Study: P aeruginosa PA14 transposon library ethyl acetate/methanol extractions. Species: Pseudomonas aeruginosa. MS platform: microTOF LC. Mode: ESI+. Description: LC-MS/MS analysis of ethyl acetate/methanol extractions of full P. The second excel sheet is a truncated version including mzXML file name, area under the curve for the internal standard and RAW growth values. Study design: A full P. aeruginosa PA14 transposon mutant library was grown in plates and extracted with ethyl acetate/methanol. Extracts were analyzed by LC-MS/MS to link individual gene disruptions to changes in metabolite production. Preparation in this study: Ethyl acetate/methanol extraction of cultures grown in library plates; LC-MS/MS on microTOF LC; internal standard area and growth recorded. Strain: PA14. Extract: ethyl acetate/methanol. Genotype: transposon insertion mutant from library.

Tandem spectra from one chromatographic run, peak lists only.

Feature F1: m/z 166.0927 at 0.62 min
77.039; 18 / 79.054; 10 / 91.054; 8 / 93.066; 7 / 95.049; 13 / 103.055; 100 / 104.059; 9 / 105.047; 14 / 118.066; 6 / 120.083; 91

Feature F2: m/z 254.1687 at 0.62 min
70.061; 6 / 99.065; 8 / 125.076; 15 / 130.047; 6 / 154.188; 6 / 167.122; 51 / 194.128; 7 / 195.115; 100 / 196.121; 5 / 220.105; 7

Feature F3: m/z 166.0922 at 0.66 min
77.037; 7 / 91.056; 11 / 93.068; 5 / 95.048; 7 / 103.055; 74 / 104.059; 12 / 105.049; 11 / 119.073; 5 / 120.082; 100 / 121.088; 4

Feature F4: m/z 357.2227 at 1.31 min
70.061; 6 / 116.074; 6 / 130.050; 18 / 131.059; 10 / 141.982; 7 / 147.077; 59 / 148.061; 7 / 167.152; 8 / 181.086; 8 / 188.117; 7 / 196.044; 7 / 211.135; 8 / 226.117; 7 / 227.101; 9 / 242.040; 8 / 244.128; 100 / 245.138; 5

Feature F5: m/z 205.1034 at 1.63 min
91.055; 10 / 115.055; 23 / 116.062; 8 / 117.060; 16 / 118.066; 79 / 119.070; 5 / 130.063; 17 / 131.066; 5 / 133.088; 4 / 140.059; 5 / 142.064; 28 / 143.078; 24 / 144.079; 18 / 146.060; 100 / 159.088; 11 / 170.064; 15 / 188.073; 13 / 189.072; 5

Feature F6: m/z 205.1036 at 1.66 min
91.052; 9 / 107.048; 5 / 115.056; 14 / 116.060; 10 / 117.063; 34 / 118.066; 92 / 119.073; 14 / 130.067; 29 / 132.082; 34 / 142.066; 18 / 143.074; 56 / 144.077; 36 / 145.081; 22 / 146.060; 100 / 147.067; 8 / 155.060; 7 / 158.075; 8 / 159.094; 20 / 160.074; 16 / 170.062; 13 / 188.068; 15 / 189.072; 7

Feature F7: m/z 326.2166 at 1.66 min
99.065; 10 / 116.071; 8 / 120.077; 9 / 126.051; 11 / 141.103; 9 / 169.053; 11 / 172.041; 8 / 184.144; 8 / 211.139; 5 / 213.125; 100 / 214.128; 12 / 258.053; 8 / 281.167; 9

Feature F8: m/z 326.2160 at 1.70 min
86.099; 8 / 116.070; 8 / 120.042; 10 / 138.923; 7 / 155.163; 6 / 167.152; 17 / 197.086; 6 / 202.089; 12 / 211.135; 9 / 213.124; 100 / 214.128; 7 / 223.090; 10 / 289.055; 6

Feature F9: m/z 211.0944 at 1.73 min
70.068; 5 / 71.051; 4 / 92.044; 5 / 137.073; 7 / 165.139; 5 / 167.072; 4 / 168.070; 100 / 169.074; 9 / 179.059; 5 / 182.084; 9 / 183.092; 44 / 184.098; 7 / 196.063; 46 / 197.070; 8

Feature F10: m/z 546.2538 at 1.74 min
70.066; 7 / 157.101; 16 / 167.087; 9 / 185.096; 38 / 187.108; 33 / 191.048; 9 / 196.085; 8 / 215.138; 14 / 216.137; 13 / 217.088; 11 / 230.114; 19 / 231.122; 8 / 235.094; 44 / 266.964; 10 / 268.132; 8 / 296.119; 10 / 297.129; 9 / 314.138; 11 / 328.111; 8 / 332.146; 100 / 333.155; 34 / 366.194; 9

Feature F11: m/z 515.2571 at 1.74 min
70.066; 7 / 127.089; 7 / 141.099; 7 / 155.085; 20 / 156.085; 8 / 169.098; 9 / 173.092; 6 / 175.098; 7 / 186.128; 22 / 188.073; 7 / 198.098; 7 / 205.079; 23 / 244.166; 11 / 264.119; 6 / 279.832; 6 / 284.113; 9 / 302.135; 100 / 303.144; 16 / 304.147; 6 / 320.134; 6 / 411.174; 6 / 417.167; 6

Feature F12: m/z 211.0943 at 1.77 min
168.069; 100 / 169.073; 12 / 182.082; 5 / 183.093; 34 / 184.097; 7 / 196.064; 21 / 197.068; 11
